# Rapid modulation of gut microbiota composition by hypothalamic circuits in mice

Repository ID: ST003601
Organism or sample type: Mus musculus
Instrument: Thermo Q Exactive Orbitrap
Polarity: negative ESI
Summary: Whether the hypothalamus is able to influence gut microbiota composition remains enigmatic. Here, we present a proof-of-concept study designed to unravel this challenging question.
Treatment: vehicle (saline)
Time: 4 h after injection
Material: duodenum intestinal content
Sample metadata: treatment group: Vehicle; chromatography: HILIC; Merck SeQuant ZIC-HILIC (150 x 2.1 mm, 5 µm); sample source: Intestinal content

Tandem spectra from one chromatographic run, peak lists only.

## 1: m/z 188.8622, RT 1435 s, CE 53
m/e,abundance
61.9883,100
91.9903,27
106.1311,15
142.8699,28
160.8804,23

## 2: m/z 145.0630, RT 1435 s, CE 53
m/e,abundance
55.1378,67
86.4040,64
120.8150,71
133.4224,100

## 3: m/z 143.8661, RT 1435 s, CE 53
m/e,abundance
77.1059,56
79.2547,59
87.1865,59
91.9914,100
95.5011,65
117.3962,74
121.4935,84

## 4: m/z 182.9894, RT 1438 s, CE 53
m/e,abundance
68.9959,100
112.9871,24

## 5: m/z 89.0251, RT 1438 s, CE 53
m/e,abundance
54.2136,2
57.9044,2
64.5672,1
71.0141,3
89.0251,100

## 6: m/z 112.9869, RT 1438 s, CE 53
m/e,abundance
68.9959,100
112.9871,4

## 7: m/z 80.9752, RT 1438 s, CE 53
m/e,abundance
57.3686,100
60.9474,94
61.6854,100
79.0722,94

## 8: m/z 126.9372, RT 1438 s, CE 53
m/e,abundance
68.9953,8
77.0387,10
82.9466,100
91.9919,12

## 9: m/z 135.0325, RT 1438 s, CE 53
m/e,abundance
65.0147,39
66.0099,12
89.0251,34
92.0262,100
108.9444,9
135.0329,53

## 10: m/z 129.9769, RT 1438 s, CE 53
m/e,abundance
61.4205,3
61.9884,100
91.9924,4
107.3208,3

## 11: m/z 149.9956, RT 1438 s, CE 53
m/e,abundance
57.1192,56
68.1543,63
69.8541,77
81.4404,82
91.9919,100
102.3963,79
136.6900,80

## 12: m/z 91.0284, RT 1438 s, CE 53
m/e,abundance
53.2681,71
53.8503,86
63.0976,81
63.6410,79
66.0417,81
66.7579,75
70.7427,100

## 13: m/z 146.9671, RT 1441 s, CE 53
m/e,abundance
61.9883,100

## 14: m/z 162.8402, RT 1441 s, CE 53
m/e,abundance
57.9543,4
61.9883,11
101.0602,3
104.0489,3
118.8500,3
162.8406,100

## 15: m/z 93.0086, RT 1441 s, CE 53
m/e,abundance
51.7297,100

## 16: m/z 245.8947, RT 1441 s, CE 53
m/e,abundance
61.9883,100
91.9218,3
194.1435,2

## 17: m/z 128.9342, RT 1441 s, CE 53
m/e,abundance
52.0074,21
79.3439,22
84.9438,100
86.7218,25
109.3315,22
126.7829,25

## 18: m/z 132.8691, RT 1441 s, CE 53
m/e,abundance
57.0006,13
57.0317,11
68.9960,46
79.0937,15
115.0054,14
132.8692,100

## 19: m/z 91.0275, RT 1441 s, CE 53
m/e,abundance
55.5341,75
79.9837,94
85.8494,100

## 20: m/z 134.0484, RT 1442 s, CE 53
m/e,abundance
91.9888,23
91.9941,16
107.0377,33
134.0482,100

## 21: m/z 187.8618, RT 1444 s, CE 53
m/e,abundance
61.9883,100
141.8695,60
159.8801,38
187.8619,7

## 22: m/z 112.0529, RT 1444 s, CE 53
m/e,abundance
52.3057,5
57.9899,4
67.2260,4
75.7806,4
91.9925,6
97.3259,5
112.0533,100

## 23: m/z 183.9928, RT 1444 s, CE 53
m/e,abundance
57.9756,16
64.0841,9
68.9959,100
69.9993,49
91.9896,15
112.9878,10
113.9905,18

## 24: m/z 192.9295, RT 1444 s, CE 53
m/e,abundance
64.0947,43
89.9265,57
90.9344,100
91.9931,51
174.0263,44

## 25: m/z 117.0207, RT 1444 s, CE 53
m/e,abundance
67.9891,13
73.0297,100
98.0451,13
117.0207,23

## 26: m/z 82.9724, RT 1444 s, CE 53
m/e,abundance
62.0830,96
67.6280,94
72.0909,100

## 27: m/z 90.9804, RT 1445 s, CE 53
m/e,abundance
53.5836,83
65.3397,100
66.6244,98
86.7233,87
89.2480,100

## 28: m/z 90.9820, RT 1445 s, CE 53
m/e,abundance
56.4137,62
63.8759,69
65.5386,69
68.5421,79
69.3466,75
85.0569,100
86.1691,81

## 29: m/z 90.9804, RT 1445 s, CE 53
m/e,abundance
71.1142,91
73.1446,100

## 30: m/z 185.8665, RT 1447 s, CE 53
m/e,abundance
57.9756,14
61.9883,100
91.9888,12
91.9939,8
130.0667,9
139.8746,48
153.8205,7
157.8845,35

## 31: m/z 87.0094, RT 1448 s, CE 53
m/e,abundance
54.1454,69
57.4549,69
60.1612,72
74.7373,84
79.2098,73
87.0100,100

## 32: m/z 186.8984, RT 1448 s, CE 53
m/e,abundance
61.9883,100
62.1518,8
90.6790,8
91.9920,11
122.8954,45

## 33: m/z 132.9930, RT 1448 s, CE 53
m/e,abundance
50.1640,15
68.9957,100
71.0142,21

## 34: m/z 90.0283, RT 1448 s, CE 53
m/e,abundance
75.9382,98
78.3007,95
86.2759,98
90.0288,100

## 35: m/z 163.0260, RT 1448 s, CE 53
m/e,abundance
51.6102,27
61.3461,31
61.9886,100
65.9820,31
122.5320,34

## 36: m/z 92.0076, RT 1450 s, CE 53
m/e,abundance
53.1716,89
55.6533,100
60.7580,94

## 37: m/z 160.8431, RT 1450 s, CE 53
m/e,abundance
72.0878,2
91.9895,4
95.1244,2
102.9579,3
160.8433,100

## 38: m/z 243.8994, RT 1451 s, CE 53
m/e,abundance
61.9883,100
89.9267,3
197.9072,2

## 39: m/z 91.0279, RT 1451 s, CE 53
m/e,abundance
54.6250,100
58.4391,78
59.0618,79
76.2991,76
80.0104,79

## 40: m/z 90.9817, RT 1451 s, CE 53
m/e,abundance
72.1121,100
82.8924,93

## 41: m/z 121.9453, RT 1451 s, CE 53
m/e,abundance
61.9883,100
66.0353,15
78.0891,10
89.0965,13
91.9909,20
94.0312,26

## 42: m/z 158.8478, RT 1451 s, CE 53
m/e,abundance
55.5424,40
62.8203,35
158.8482,100

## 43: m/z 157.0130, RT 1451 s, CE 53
m/e,abundance
50.1338,27
63.4988,26
69.0889,27
71.3552,30
84.9110,29
89.0250,100
89.8007,30
133.6443,31

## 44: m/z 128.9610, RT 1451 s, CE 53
m/e,abundance
52.3385,15
62.5146,15
62.6088,17
63.1152,16
65.1858,15
76.3293,18
80.5461,15
84.9438,100
90.6640,16
118.8772,17

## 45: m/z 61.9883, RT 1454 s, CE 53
m/e,abundance
61.9883,100

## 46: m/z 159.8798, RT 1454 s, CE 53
m/e,abundance
53.0457,11
61.9883,76
91.9910,33
104.8549,14
141.8695,100
159.8799,61

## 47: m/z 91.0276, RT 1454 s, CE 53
m/e,abundance
51.6623,78
72.9222,100
80.4481,89

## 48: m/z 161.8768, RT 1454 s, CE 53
m/e,abundance
58.0572,24
71.3423,20
73.1378,20
142.4551,23
143.8669,100
157.7101,23
161.8774,54

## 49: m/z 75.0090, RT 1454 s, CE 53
m/e,abundance
53.3532,12
75.0092,100

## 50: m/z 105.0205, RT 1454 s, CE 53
m/e,abundance
53.5978,9
55.8333,8
59.0137,100
61.5242,9
69.3547,11
103.4533,10

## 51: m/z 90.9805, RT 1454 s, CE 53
m/e,abundance
63.0780,93
66.9109,100
70.9245,96

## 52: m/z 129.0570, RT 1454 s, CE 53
m/e,abundance
55.7942,14
60.5288,16
64.3297,19
65.3479,16
68.3860,16
84.9437,100
108.5159,17
111.3328,21

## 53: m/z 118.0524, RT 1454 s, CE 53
m/e,abundance
51.1631,92
53.6045,88
55.2864,86
62.0968,91
77.1079,100
106.6602,95

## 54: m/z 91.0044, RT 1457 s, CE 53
m/e,abundance
64.7610,79
66.4923,84
67.1597,77
67.6136,84
69.7196,87
79.2284,86
82.9355,100

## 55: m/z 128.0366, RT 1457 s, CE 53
m/e,abundance
53.9905,8
91.9915,13
98.1013,8
124.0765,10
128.0368,100

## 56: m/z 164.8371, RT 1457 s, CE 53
m/e,abundance
79.0696,5
84.9512,5
91.9921,6
96.9610,7
143.0915,6
160.9854,5
164.8373,100

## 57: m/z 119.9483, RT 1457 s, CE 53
m/e,abundance
59.0779,3
60.3639,3
61.9883,100
65.3489,3

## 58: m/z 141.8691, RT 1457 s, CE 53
m/e,abundance
51.0367,54
51.2181,54
56.9502,59
91.9930,100
133.7589,69

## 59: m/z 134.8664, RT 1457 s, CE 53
m/e,abundance
62.9716,11
65.0146,42
89.0251,27
91.9888,16
92.0263,100
112.9451,12
133.0174,15
134.8671,99

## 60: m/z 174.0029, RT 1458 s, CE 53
m/e,abundance
51.4461,9
55.9789,10
61.9883,100
80.1563,10
112.9737,11

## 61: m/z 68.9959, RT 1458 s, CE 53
m/e,abundance
55.9659,100
58.1342,88
59.3051,85
67.2501,88

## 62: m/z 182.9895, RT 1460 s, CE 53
m/e,abundance
68.9958,100
112.9871,25

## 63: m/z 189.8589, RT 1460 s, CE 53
m/e,abundance
61.9883,100
143.8666,62
161.8771,43
189.8595,6

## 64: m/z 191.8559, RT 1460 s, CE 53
m/e,abundance
61.9883,100
91.9917,9
109.1062,4
109.9261,5
132.8602,5
145.8636,37
163.8744,34
189.7712,5
191.8572,5

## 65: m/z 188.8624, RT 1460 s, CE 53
m/e,abundance
52.9354,10
61.9884,100
62.9855,10
63.0809,9
76.0754,11
124.8932,29
142.8701,34
160.8812,21

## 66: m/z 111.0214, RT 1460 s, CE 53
m/e,abundance
62.9558,58
68.0701,58
78.9595,100
111.0212,95

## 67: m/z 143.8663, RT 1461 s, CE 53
m/e,abundance
52.9966,65
89.1735,96
97.6097,80
128.3052,82
132.5189,100

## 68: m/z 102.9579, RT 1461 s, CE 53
m/e,abundance
53.2835,69
54.0678,71
56.4285,68
68.6189,77
71.1591,73
76.0216,71
81.3147,78
91.9928,100

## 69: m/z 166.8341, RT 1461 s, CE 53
m/e,abundance
66.9779,54
68.9959,91
91.9915,75
166.8351,100

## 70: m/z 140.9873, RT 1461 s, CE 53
m/e,abundance
81.1533,100
85.4288,94

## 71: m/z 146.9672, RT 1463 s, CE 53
m/e,abundance
61.9883,100

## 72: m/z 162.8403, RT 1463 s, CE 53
m/e,abundance
61.9883,11
65.4809,2
74.3987,2
74.5080,2
102.9738,3
162.8405,100

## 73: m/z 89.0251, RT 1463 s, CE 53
m/e,abundance
66.0950,2
71.0140,5
87.0090,3
89.0251,100

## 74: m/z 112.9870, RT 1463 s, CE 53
m/e,abundance
68.9958,100
112.9870,5

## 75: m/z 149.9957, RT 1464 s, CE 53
m/e,abundance
50.1632,80
61.8405,83
61.8634,88
74.3682,98
77.7581,88
91.9904,100
111.8205,89
114.8301,87
136.9369,93
149.9968,94

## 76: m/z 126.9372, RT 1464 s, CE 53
m/e,abundance
50.9977,9
57.0197,9
82.9466,100
91.9910,13
93.0188,9

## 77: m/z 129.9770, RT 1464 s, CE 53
m/e,abundance
55.7759,2
56.4052,2
60.7699,3
61.9883,100
74.6477,3
75.8063,3
88.6154,3

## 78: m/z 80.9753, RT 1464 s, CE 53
m/e,abundance
52.8314,72
58.3632,75
64.2173,77
69.2771,82
78.8817,100

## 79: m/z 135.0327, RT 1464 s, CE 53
m/e,abundance
56.0358,7
56.8994,8
64.0749,6
65.0146,35
66.0100,15
89.0252,37
91.9913,16
92.0262,100
135.0330,66

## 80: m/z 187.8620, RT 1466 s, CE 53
m/e,abundance
61.9883,100
141.8695,66
159.8800,47
187.8620,7

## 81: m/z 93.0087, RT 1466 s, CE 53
m/e,abundance
82.1314,69
93.0104,100

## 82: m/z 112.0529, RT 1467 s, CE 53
m/e,abundance
60.0820,5
77.9670,6
83.9595,6
84.9336,5
112.0532,100

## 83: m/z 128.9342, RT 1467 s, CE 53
m/e,abundance
77.7223,12
81.8288,14
84.9437,100
91.9902,16
102.5193,14
127.2121,14

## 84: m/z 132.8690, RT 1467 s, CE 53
m/e,abundance
68.9387,11
68.9960,52
74.9725,11
132.8692,100

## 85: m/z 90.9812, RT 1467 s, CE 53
m/e,abundance
56.3201,79
63.7536,79
65.8388,78
70.6727,93
87.8168,100
87.8222,92

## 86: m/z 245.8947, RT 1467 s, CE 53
m/e,abundance
61.9884,100
91.9925,4
157.1340,2

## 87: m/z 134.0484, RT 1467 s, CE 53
m/e,abundance
67.0059,14
91.9884,20
91.9934,28
92.0259,16
107.0375,39
120.0824,17
134.0488,100

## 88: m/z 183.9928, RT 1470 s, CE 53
m/e,abundance
57.9757,15
68.9959,100
69.9993,47
94.0033,9
112.9874,16
113.9904,19

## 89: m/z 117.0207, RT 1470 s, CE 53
m/e,abundance
73.0298,100
91.9905,24
99.9269,27
117.0210,26

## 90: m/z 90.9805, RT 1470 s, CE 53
m/e,abundance
63.2657,83
73.8395,80
74.9143,89
76.8339,100
86.7210,96

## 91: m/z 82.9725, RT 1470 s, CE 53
m/e,abundance
50.8608,90
54.2865,92
72.1116,100

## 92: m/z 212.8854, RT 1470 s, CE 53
m/e,abundance
53.4200,11
61.9857,10
61.9883,73
65.2844,10
73.3190,14
111.3668,11
120.9005,100

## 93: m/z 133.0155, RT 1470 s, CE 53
m/e,abundance
60.9059,14
68.9958,100
84.0166,18
86.0044,18
91.9909,35

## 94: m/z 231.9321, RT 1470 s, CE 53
m/e,abundance
58.8746,9
59.4395,9
60.4668,10
61.4064,9
61.9884,100
68.9619,9
69.7668,10
146.6452,12

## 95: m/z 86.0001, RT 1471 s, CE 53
m/e,abundance
50.9118,31
52.2029,29
56.5780,28
61.2695,37
73.0435,33
86.0004,100

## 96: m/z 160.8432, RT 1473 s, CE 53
m/e,abundance
64.9885,2
123.9311,2
132.0832,2
160.8434,100

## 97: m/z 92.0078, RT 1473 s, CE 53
m/e,abundance
67.0648,80
67.0865,93
68.0867,89
87.9391,100

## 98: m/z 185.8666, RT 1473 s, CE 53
m/e,abundance
57.9757,12
61.9884,100
74.0179,6
91.9913,15
139.8743,60
157.8847,37
185.8679,8

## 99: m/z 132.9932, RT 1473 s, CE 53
m/e,abundance
55.4404,13
56.4289,13
68.9959,100
71.0138,18
74.4555,16
88.2516,16
108.8255,16
121.5210,19

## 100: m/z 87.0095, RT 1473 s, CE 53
m/e,abundance
55.2846,93
56.5818,100
57.2089,92
59.8047,85
79.6232,100
